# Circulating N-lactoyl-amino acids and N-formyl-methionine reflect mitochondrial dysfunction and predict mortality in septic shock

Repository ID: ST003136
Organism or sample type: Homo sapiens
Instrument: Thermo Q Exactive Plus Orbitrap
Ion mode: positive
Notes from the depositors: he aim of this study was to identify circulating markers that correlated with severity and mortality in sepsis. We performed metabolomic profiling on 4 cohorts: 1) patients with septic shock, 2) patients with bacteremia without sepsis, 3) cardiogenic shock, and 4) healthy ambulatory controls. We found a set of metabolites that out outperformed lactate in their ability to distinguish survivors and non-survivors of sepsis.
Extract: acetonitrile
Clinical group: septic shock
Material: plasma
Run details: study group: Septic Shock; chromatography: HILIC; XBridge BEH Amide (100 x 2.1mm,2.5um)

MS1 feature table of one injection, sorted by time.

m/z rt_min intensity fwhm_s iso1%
452.603 3.56 1.5e5 9 58
638.330 3.56 6.9e4 5 -
361.274 3.56 6.2e4 11 -
531.108 3.56 4.8e4 6 -
394.048 3.56 4.2e4 17 -
298.115 3.58 6.2e5 9 12
240.159 3.58 3.9e5 5 -
344.041 3.58 2.4e5 22 -
154.072 3.58 1.8e5 10 -
158.118 3.58 1.5e5 9 -
583.255 3.58 1.1e5 7 -
133.032 3.58 1.0e5 10 -
111.092 3.58 9.5e4 18 -
581.309 3.58 9.5e4 5 -
713.093 3.58 5.8e4 11 -
81.070 3.58 4.4e4 28 -
337.274 3.58 4.3e4 9 -
174.087 3.58 4.2e4 7 -
112.112 3.58 4.2e4 11 -
169.134 3.60 1.2e6 6 10
100.076 3.60 3.2e5 10 -
112.051 3.60 2.4e5 10 -
182.067 3.60 2.4e5 7 -
555.055 3.60 2.0e5 16 -
579.293 3.60 1.5e5 6 -
597.303 3.60 1.2e5 6 -
341.044 3.60 9.8e4 24 -
244.093 3.60 9.3e4 9 -
229.191 3.60 9.3e4 5 -
228.173 3.60 8.7e4 6 -
78.425 3.60 6.8e4 7 -
614.773 3.60 5.4e4 7 -
345.003 3.60 4.5e4 21 -
114.091 3.62 4.0e5 23 -
192.069 3.62 2.3e5 15 -
167.091 3.62 1.1e5 9 -
874.074 3.62 1.1e5 30 -
129.055 3.62 9.0e4 17 -
127.075 3.62 8.6e4 7 -
83.049 3.62 8.2e4 10 -
509.335 3.64 4.0e5 6 -
228.123 3.64 2.6e5 7 -
160.076 3.64 2.4e5 5 -
227.139 3.64 1.6e5 6 -
147.065 3.64 1.5e5 12 -
150.058 3.64 1.0e5 14 -
78.784 3.64 9.5e4 10 -
424.160 3.64 9.4e4 6 -
246.147 3.64 8.6e4 6 -
111.044 3.64 7.7e4 17 -
107.049 3.64 6.8e4 5 -
141.999 3.64 6.5e4 7 -
99.080 3.64 5.8e4 6 -
119.126 3.64 5.7e4 23 -
365.550 3.64 5.5e4 15 -
713.116 3.64 5.3e4 16 -
604.064 3.64 5.3e4 12 -
313.545 3.64 4.5e4 16 -
104.053 3.64 4.4e4 17 -
332.243 3.66 9.7e5 9 18
177.043 3.66 9.4e5 22 -
179.041 3.66 9.3e5 22 -
100.051 3.66 4.0e5 9 -
91.054 3.66 3.2e5 12 -
181.038 3.66 3.1e5 21 -
368.254 3.66 2.6e5 6 42
458.348 3.66 2.5e5 5 -
230.046 3.66 1.6e5 20 -
478.197 3.66 1.5e5 10 26
197.128 3.66 1.3e5 10 -
337.051 3.66 1.1e5 20 -
418.553 3.66 8.8e4 13 -
419.552 3.66 8.7e4 13 -
234.040 3.66 8.6e4 16 -
871.077 3.66 7.9e4 12 -
546.099 3.66 7.2e4 6 -
870.078 3.66 6.8e4 11 -
367.547 3.66 5.7e4 9 -
285.006 3.66 5.3e4 6 -
301.140 3.66 5.2e4 6 -
548.065 3.66 5.1e4 12 -
283.008 3.66 5.0e4 6 -
549.064 3.66 4.9e4 20 -
712.567 3.66 4.5e4 9 -
202.053 3.68 1.2e6 8 8
342.044 3.68 1.1e6 22 -
280.154 3.68 1.0e6 7 15
225.123 3.68 7.8e5 6 11
139.063 3.68 7.7e5 8 7
707.076 3.68 6.0e5 15 -
552.059 3.68 5.0e5 15 -
244.131 3.68 3.3e5 5 -
83.060 3.68 3.2e5 23 -
150.055 3.68 2.9e5 6 -
113.107 3.68 2.5e5 7 -
171.076 3.68 2.3e5 7 -
79.006 3.68 2.3e5 15 -
190.097 3.68 2.3e5 5 -
158.154 3.68 2.3e5 5 -
79.450 3.68 2.2e5 15 -
101.071 3.68 2.1e5 10 -
658.067 3.68 2.0e5 11 -
630.421 3.68 1.7e5 5 -
219.076 3.68 1.6e5 6 -
547.305 3.68 1.6e5 5 -
452.045 3.68 1.4e5 15 -
609.056 3.68 1.3e5 13 -
97.065 3.68 1.3e5 10 -
875.072 3.68 1.1e5 15 80
383.331 3.68 1.0e5 6 -
449.047 3.68 8.0e4 13 -
319.165 3.68 7.8e4 6 -
301.187 3.68 7.5e4 6 -
664.057 3.68 7.4e4 13 -
311.548 3.68 6.7e4 16 -
420.550 3.68 6.0e4 13 -
95.024 3.68 5.9e4 23 -
472.555 3.68 5.8e4 9 -
121.052 3.68 5.7e4 8 -
71.037 3.68 5.4e4 20 -
253.216 3.68 5.0e4 16 -
553.557 3.68 5.0e4 6 -
552.559 3.68 5.0e4 12 -
611.052 3.68 4.9e4 16 -
207.113 3.68 4.9e4 5 -
715.090 3.68 4.8e4 12 -
718.021 3.68 4.7e4 23 -
823.065 3.68 4.7e4 12 -
399.041 3.68 4.6e4 12 -
819.072 3.68 4.5e4 21 -
79.894 3.68 4.3e4 22 -
154.086 3.68 4.2e4 33 -
499.056 3.70 1.2e6 12 -
393.050 3.70 9.9e5 21 -
391.053 3.70 9.8e5 23 -
248.092 3.70 9.8e5 5 15
501.053 3.70 9.6e5 12 -
497.059 3.70 9.1e5 12 -
285.047 3.70 8.3e5 21 -
442.059 3.70 6.5e5 15 -
247.108 3.70 5.9e5 6 -
287.044 3.70 5.5e5 21 -
450.048 3.70 5.0e5 15 -
395.047 3.70 5.0e5 23 -
389.056 3.70 4.8e5 20 -
445.595 3.70 4.5e5 11 44
503.050 3.70 4.5e5 11 -
554.057 3.70 4.3e5 13 -
553.058 3.70 3.9e5 13 -
721.055 3.70 3.7e5 22 -
136.076 3.70 3.4e5 6 -
495.062 3.70 3.1e5 12 -
551.061 3.70 2.9e5 15 -
79.228 3.70 2.9e5 15 -
153.041 3.70 2.7e5 12 -
266.116 3.70 2.7e5 6 -
660.063 3.70 2.6e5 8 -
550.062 3.70 2.4e5 13 -
605.062 3.70 2.3e5 15 39
339.048 3.70 2.1e5 15 -
556.053 3.70 2.0e5 13 23
412.306 3.70 2.0e5 6 -
397.044 3.70 1.8e5 23 -
445.054 3.70 1.8e5 13 -
289.041 3.70 1.7e5 20 -
148.043 3.70 1.6e5 7 -
662.061 3.70 1.5e5 13 -
98.060 3.70 1.4e5 18 -
603.064 3.70 1.3e5 13 -
505.047 3.70 1.2e5 13 -
873.075 3.70 1.2e5 16 -
79.672 3.70 1.1e5 15 -
656.069 3.70 1.1e5 11 -
459.252 3.70 1.1e5 5 -
88.064 3.70 9.4e4 22 -
271.227 3.70 9.3e4 15 -
392.051 3.70 7.7e4 13 -
145.061 3.70 7.7e4 11 -
312.547 3.70 7.5e4 18 -
323.171 3.70 7.3e4 16 -
92.058 3.70 7.0e4 6 -
500.053 3.70 6.3e4 7 -
364.551 3.70 6.2e4 10 -
173.092 3.70 6.1e4 20 -
113.071 3.70 5.9e4 72 -
103.050 3.70 5.9e4 6 -
241.118 3.70 5.8e4 12 -
498.056 3.70 5.2e4 12 -
401.341 3.70 5.2e4 7 -
366.549 3.70 5.1e4 13 -
821.070 3.70 5.0e4 12 -
196.067 3.70 5.0e4 22 -
194.070 3.70 4.6e4 22 -
137.060 3.70 4.3e4 17 -
74.096 3.72 9.1e5 10 6
240.102 3.72 6.7e5 10 14
127.050 3.72 5.9e5 11 11
283.050 3.72 5.1e5 21 -
149.081 3.72 4.3e5 6 -
76.039 3.72 2.6e5 16 -
138.055 3.72 2.2e5 17 -
128.045 3.72 1.9e5 16 -
124.039 3.72 1.9e5 18 -
103.039 3.72 1.8e5 6 -
232.043 3.72 1.7e5 23 -
447.050 3.72 1.2e5 15 -
279.158 3.72 1.1e5 7 -
723.052 3.72 9.0e4 15 -
105.034 3.72 5.6e4 16 -
114.055 3.74 3.3e5 18 -
159.076 3.74 3.2e5 12 -
349.114 3.74 2.5e5 5 -
160.097 3.74 2.0e5 6 -
224.092 3.74 1.5e5 4 -
158.081 3.74 1.4e5 13 -
370.207 3.74 1.4e5 5 -
302.123 3.74 1.3e5 6 -
126.022 3.74 1.3e5 8 -
108.081 3.74 1.2e5 7 -
90.055 3.74 1.2e5 21 -
239.164 3.74 1.2e5 5 -
217.107 3.74 1.1e5 7 -
370.064 3.74 1.0e5 10 -
139.075 3.74 7.9e4 6 -
88.087 3.74 7.7e4 5 -
180.065 3.74 7.6e4 12 -
167.107 3.74 7.5e4 8 -
131.082 3.74 7.4e4 16 -
93.065 3.74 7.1e4 21 -
168.033 3.74 6.6e4 11 -
118.050 3.74 6.5e4 13 -
154.061 3.74 6.0e4 23 -
146.081 3.74 5.8e4 16 -
140.045 3.74 5.6e4 12 -
310.550 3.74 5.0e4 23 -
205.064 3.74 4.9e4 5 -
129.102 3.74 4.9e4 32 -
536.133 3.74 4.7e4 5 -
170.118 3.76 1.1e6 5 -
113.060 3.76 1.0e6 5 -
576.109 3.76 8.9e5 5 26
144.066 3.76 7.4e5 16 12
206.085 3.76 7.3e5 4 -
204.123 3.76 5.3e5 5 -
188.128 3.76 4.2e5 5 -
204.087 3.76 4.0e5 7 -
188.074 3.76 3.6e5 4 -
102.055 3.76 2.2e5 15 -
221.154 3.76 2.2e5 5 -
157.086 3.76 2.2e5 6 -
236.095 3.76 2.1e5 5 -
142.123 3.76 1.9e5 5 -
186.076 3.76 1.7e5 6 -
170.970 3.76 1.6e5 9 -
190.107 3.76 1.5e5 7 -
169.061 3.76 1.2e5 12 -
157.061 3.76 1.2e5 6 -
100.039 3.76 1.1e5 17 -
222.097 3.76 1.0e5 6 -
262.111 3.76 1.0e5 6 -
125.096 3.76 9.4e4 5 -
135.080 3.76 8.8e4 16 -
162.076 3.76 7.5e4 15 -
126.055 3.76 7.1e4 21 -
107.086 3.76 6.6e4 12 -
171.102 3.76 6.6e4 8 -
155.070 3.76 6.5e4 36 -
152.107 3.76 5.8e4 10 -
238.107 3.76 5.7e4 9 -
388.074 3.76 5.0e4 9 -
361.166 3.76 4.7e4 7 -
101.060 3.76 4.5e4 34 -
130.061 3.78 1.2e6 7 5
271.092 3.78 5.2e5 10 -
466.316 3.78 4.4e5 7 22
254.220 3.78 3.7e5 7 -
182.048 3.78 3.7e5 5 -
368.080 3.78 3.6e5 7 22
85.028 3.78 2.9e5 10 -
175.071 3.78 2.2e5 10 -
268.118 3.78 2.0e5 5 -
454.316 3.78 2.0e5 7 34
430.295 3.78 1.9e5 10 -
448.306 3.78 1.9e5 6 -
230.103 3.78 1.3e5 5 -
142.098 3.78 1.3e5 7 -
483.343 3.78 1.2e5 5 -
129.035 3.78 9.5e4 5 -
412.284 3.78 8.7e4 5 -
268.075 3.78 5.3e4 9 -
268.102 3.78 5.2e4 7 -
221.041 3.78 4.6e4 18 -
121.028 3.80 1.0e6 6 -
196.061 3.80 4.2e5 6 -
392.101 3.80 2.5e5 6 -
237.149 3.80 2.0e5 7 -
189.069 3.80 1.7e5 10 -
256.224 3.80 1.3e5 7 -
187.096 3.80 1.0e5 11 -
229.155 3.80 8.9e4 6 -
128.071 3.82 7.7e5 9 6
150.113 3.82 2.5e5 5 -
120.044 3.82 2.4e5 6 -
180.102 3.82 2.4e5 10 -
219.138 3.82 1.6e5 7 -
252.125 3.82 1.5e5 7 -
324.146 3.82 1.1e5 7 -
255.159 3.82 1.1e5 7 -
255.245 3.82 8.4e4 6 -
313.175 3.82 7.9e4 6 -
184.061 3.82 6.2e4 9 -
95.086 3.82 5.9e4 31 -
210.076 3.82 5.9e4 5 -
170.056 3.82 4.1e4 9 -
146.118 3.84 9.6e5 7 8
186.113 3.84 7.3e5 11 9
100.112 3.84 5.4e5 9 7
244.066 3.84 4.1e5 6 -
507.259 3.84 3.8e5 6 27
100.022 3.84 3.4e5 9 -
229.118 3.84 3.0e5 6 -
347.222 3.84 2.4e5 5 -
99.055 3.84 2.0e5 38 -
266.139 3.84 1.8e5 7 -
316.087 3.84 1.7e5 7 -
273.144 3.84 1.6e5 5 -
365.232 3.84 1.4e5 5 -
212.113 3.84 1.2e5 7 -
251.075 3.84 9.6e4 7 -
243.069 3.84 8.5e4 7 -
98.071 3.84 8.2e4 38 -
393.223 3.84 6.8e4 9 -
558.291 3.84 6.3e4 5 -
231.134 3.84 6.2e4 11 -
259.129 3.84 5.9e4 7 -
305.062 3.84 5.0e4 6 -
201.033 3.86 8.2e5 5 -
118.065 3.86 3.4e5 6 -
285.144 3.86 2.6e5 5 -
479.162 3.86 1.8e5 5 -
299.139 3.86 1.6e5 11 20
281.186 3.86 1.6e5 7 -
413.069 3.86 1.4e5 7 -
269.138 3.86 1.3e5 4 -
301.118 3.86 1.2e5 15 -
206.118 3.86 1.1e5 9 -
531.310 3.86 1.1e5 5 -
180.087 3.86 8.5e4 12 -
221.092 3.86 8.0e4 10 -
167.045 3.86 7.4e4 5 -
182.081 3.86 7.4e4 22 -
317.056 3.86 7.2e4 30 -
250.988 3.86 7.0e4 9 -
309.133 3.86 6.8e4 5 -
239.106 3.86 5.8e4 15 -
258.818 3.86 5.7e4 11 -
447.197 3.86 5.1e4 6 -
266.106 3.86 4.9e4 21 -
275.095 3.86 4.2e4 9 -
257.226 3.88 1.2e6 5 18
298.115 3.88 6.8e5 6 10
300.123 3.88 6.3e5 9 17
546.099 3.88 5.5e5 5 25
346.064 3.88 4.4e5 6 10
166.072 3.88 3.7e5 6 -
269.088 3.88 3.5e5 6 -
337.142 3.88 3.2e5 9 -
271.075 3.88 2.3e5 5 -
173.129 3.88 2.1e5 14 -
156.077 3.88 1.9e5 11 -
360.069 3.88 1.6e5 4 -
539.249 3.88 1.5e5 5 -
535.288 3.88 1.3e5 5 -
269.150 3.88 1.3e5 5 -
530.332 3.88 1.2e5 6 -
408.180 3.88 1.2e5 9 -
256.821 3.88 1.1e5 11 -
143.107 3.88 1.0e5 5 -
147.003 3.88 9.6e4 9 -
178.053 3.88 9.1e4 9 -
188.092 3.88 8.8e4 9 -
142.061 3.88 8.3e4 10 -
646.416 3.88 8.2e4 5 -
203.081 3.88 8.1e4 9 -
808.904 3.88 7.5e4 6 -
235.133 3.88 7.1e4 6 -
287.160 3.88 6.9e4 6 -
314.779 3.88 6.6e4 10 -
270.170 3.88 6.6e4 6 -
312.155 3.88 6.3e4 9 -
289.060 3.88 5.9e4 15 -
364.142 3.88 5.5e4 10 -
272.795 3.88 4.7e4 9 -
312.782 3.88 4.5e4 9 -
253.143 3.88 4.3e4 11 -
430.316 3.91 9.9e5 6 26
80.948 3.91 9.5e5 11 -
168.066 3.91 7.7e5 4 -
82.945 3.91 3.6e5 11 -
104.071 3.91 3.1e5 17 -
